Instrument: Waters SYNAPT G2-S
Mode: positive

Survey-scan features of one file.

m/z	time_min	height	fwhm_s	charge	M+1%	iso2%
207.101	0.71	5.3e3	9	-	-	-
167.085	0.71	5.2e3	7	-	-	-
205.121	0.71	5.2e3	9	-	-	-
163.111	0.71	5.1e3	9	-	-	-
356.130	0.71	5.1e3	9	-	-	-
199.147	0.71	5.0e3	7	-	-	-
183.080	0.71	4.9e3	9	-	-	-
243.174	0.71	4.9e3	7	-	-	-
405.156	0.71	4.8e3	13	-	-	-
119.085	0.71	4.8e3	11	-	-	-
181.122	0.71	4.7e3	9	-	-	-
191.142	0.71	4.7e3	7	-	-	-
389.139	0.75	2.7e5	13	1	21	22
388.132	0.75	1.6e5	11	-	-	-
429.158	0.75	1.3e5	11	-	-	-
430.165	0.75	1.3e5	13	1	22	13
407.150	0.75	6.6e4	15	1	23	48
812.285	0.75	2.8e4	11	-	-	-
303.090	0.75	2.0e4	13	1	29	-
794.273	0.75	1.8e4	11	1	57	24
377.189	0.75	1.4e4	13	-	-	-
400.205	0.75	1.1e4	13	1	32	-
321.130	0.75	1.1e4	11	-	-	-
386.136	0.75	9.8e3	11	-	-	-
793.267	0.75	9.7e3	13	-	-	-
427.162	0.75	9.3e3	13	-	-	-
359.178	0.75	9.1e3	13	-	-	-
776.263	0.75	8.5e3	13	1	62	-
327.200	0.75	7.8e3	13	-	-	-
283.174	0.75	7.7e3	13	-	-	-
428.169	0.75	7.6e3	13	-	-	-
713.350	0.75	7.5e3	6	1	49	-
277.104	0.75	6.7e3	13	-	-	-
318.127	0.75	6.1e3	13	-	-	-
420.157	0.75	5.8e3	11	-	-	-
274.027	0.75	5.6e3	13	-	-	-
361.175	0.75	5.1e3	15	-	-	-
370.122	0.75	4.7e3	8	-	-	-
406.145	0.78	1.3e4	17	-	-	-
443.127	0.85	4.3e4	8	-	-	-
